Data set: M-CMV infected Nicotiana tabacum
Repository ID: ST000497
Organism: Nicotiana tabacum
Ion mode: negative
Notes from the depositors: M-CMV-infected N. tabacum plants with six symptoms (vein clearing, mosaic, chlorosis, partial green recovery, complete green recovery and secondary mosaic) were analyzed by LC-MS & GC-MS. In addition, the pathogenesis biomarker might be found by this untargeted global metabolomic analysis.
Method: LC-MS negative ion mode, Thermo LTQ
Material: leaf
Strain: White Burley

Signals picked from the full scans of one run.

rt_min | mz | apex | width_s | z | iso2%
0.56 | 191.0 | 2.6e6 | 2 | 1 | 1
0.56 | 391.1 | 1.7e4 | 2 | - | -
0.56 | 382.7 | 1.4e4 | 2 | 1 | -
0.56 | 613.0 | 9.0e3 | 2 | 1 | 8
0.57 | 173.1 | 7.1e4 | 3 | 1 | -
0.57 | 407.0 | 9.5e3 | 2 | 1 | -
0.59 | 288.8 | 1.0e5 | 3 | 1 | -
0.60 | 132.9 | 3.4e6 | 3 | 1 | -
0.60 | 194.9 | 2.7e5 | 2 | 1 | 8
0.60 | 230.9 | 9.6e4 | 2 | - | -
0.60 | 266.8 | 6.3e4 | 3 | 1 | -
0.60 | 275.0 | 4.1e4 | 3 | 1 | -
0.60 | 357.0 | 3.5e4 | 2 | - | -
0.60 | 259.0 | 2.9e4 | 4 | - | -
0.60 | 392.9 | 1.0e4 | 3 | - | -
0.60 | 117.1 | 1.3e5 | 2 | - | -
0.60 | 95.1 | 1.3e5 | 5 | - | -
0.60 | 103.0 | 7.1e4 | 3 | - | -
0.60 | 144.9 | 6.7e4 | 2 | - | -
0.60 | 115.1 | 5.3e4 | 3 | - | -
0.60 | 259.1 | 3.2e4 | 3 | - | -
0.60 | 274.1 | 1.3e4 | 3 | - | -
0.60 | 305.0 | 1.2e4 | 2 | - | -
0.60 | 207.0 | 1.2e4 | 2 | - | -
0.61 | 203.0 | 1.5e4 | 3 | - | -
0.61 | 101.2 | 1.1e4 | 3 | - | -
0.61 | 333.1 | 9.8e3 | 3 | - | -
0.62 | 132.0 | 1.9e5 | 1 | - | -
0.62 | 146.0 | 1.8e5 | 2 | 1 | -
0.62 | 405.0 | 1.2e4 | 2 | - | -
0.62 | 503.0 | 1.2e4 | 1 | - | -
0.62 | 111.0 | 1.2e4 | 6 | - | -
0.62 | 87.1 | 1.2e4 | 6 | - | -
0.62 | 420.9 | 9.6e3 | 3 | - | -
0.62 | 347.0 | 7.9e3 | 2 | - | -
0.62 | 97.0 | 2.3e5 | 4 | 1 | -
0.62 | 208.9 | 1.0e5 | 2 | 1 | 10
0.62 | 81.0 | 3.8e4 | 2 | - | -
0.62 | 327.0 | 1.6e4 | 2 | - | -
0.62 | 175.0 | 1.5e4 | 2 | - | -
0.62 | 271.0 | 1.4e4 | 2 | 1 | 24
0.62 | 229.0 | 1.3e4 | 2 | - | -
0.62 | 83.0 | 1.2e4 | 2 | - | -
0.62 | 269.0 | 1.1e4 | 3 | - | -
0.62 | 171.1 | 1.1e4 | 2 | - | -
0.62 | 382.9 | 8.3e3 | 3 | - | -
0.63 | 135.0 | 4.3e5 | 2 | 1 | 3
0.63 | 99.0 | 7.4e4 | 2 | - | -
0.63 | 105.0 | 3.3e4 | 2 | 1 | -
0.63 | 227.0 | 1.5e4 | 3 | - | -
0.63 | 309.0 | 9.1e3 | 2 | - | -
0.63 | 109.0 | 8.4e3 | 3 | - | -
0.64 | 236.0 | 2.0e4 | 3 | - | -
0.64 | 234.9 | 1.6e4 | 2 | - | -
0.64 | 104.0 | 1.4e4 | 4 | - | -
0.64 | 292.1 | 1.1e4 | 2 | 1 | 15
0.64 | 253.0 | 1.1e4 | 4 | - | -
0.64 | 236.9 | 1.0e4 | 2 | - | -
0.64 | 254.0 | 1.0e4 | 3 | - | -
0.64 | 205.0 | 9.9e3 | 2 | - | -
0.64 | 137.9 | 8.6e3 | 2 | - | -
0.64 | 336.8 | 7.4e3 | 2 | - | -
0.65 | 163.0 | 1.1e5 | 2 | 1 | 15
0.65 | 131.0 | 9.6e4 | 3 | - | -
0.65 | 162.0 | 8.2e4 | 3 | - | -
0.65 | 260.8 | 2.4e4 | 2 | - | -
0.65 | 262.9 | 2.1e4 | 2 | - | -
0.65 | 261.8 | 1.8e4 | 2 | - | -
0.65 | 263.9 | 1.4e4 | 2 | - | -
0.65 | 108.0 | 1.2e4 | 2 | - | -
0.65 | 363.7 | 7.6e3 | 2 | - | -
0.65 | 124.0 | 1.7e5 | 3 | 1 | 2
0.65 | 246.0 | 2.3e4 | 2 | 1 | -
0.65 | 282.9 | 9.3e3 | 3 | - | -
0.66 | 244.9 | 2.7e4 | 2 | - | -
0.66 | 291.1 | 8.8e3 | 3 | - | -
0.67 | 145.0 | 2.9e5 | 3 | - | -
0.67 | 332.1 | 1.6e5 | 2 | 1 | 3
0.67 | 249.1 | 8.1e4 | 2 | 1 | 5
0.67 | 318.1 | 3.2e4 | 2 | 1 | 10
0.67 | 118.1 | 3.1e4 | 2 | - | -
0.67 | 370.1 | 2.2e4 | 2 | - | -
0.67 | 286.0 | 1.6e4 | 2 | - | -
0.67 | 248.2 | 1.5e4 | 2 | - | -
0.67 | 315.1 | 1.4e4 | 4 | - | -
0.67 | 268.0 | 1.3e4 | 2 | - | -
0.67 | 378.0 | 1.3e4 | 2 | 1 | -
0.67 | 285.1 | 7.4e3 | 4 | - | -
0.68 | 186.1 | 4.7e5 | 2 | 1 | 3
0.68 | 325.1 | 7.9e4 | 2 | 1 | -
0.68 | 373.1 | 7.0e4 | 2 | 1 | 12
0.68 | 232.0 | 5.8e4 | 2 | 1 | -
0.68 | 149.1 | 4.4e4 | 3 | 1 | -
0.68 | 102.0 | 4.0e4 | 4 | - | -
0.68 | 370.0 | 2.6e4 | 3 | - | -
0.68 | 329.1 | 2.4e4 | 2 | 1 | -
0.68 | 167.2 | 1.9e4 | 3 | - | -
0.68 | 88.0 | 1.7e4 | 5 | - | -
0.68 | 311.1 | 1.6e4 | 3 | - | -
0.68 | 362.8 | 1.5e4 | 3 | - | -
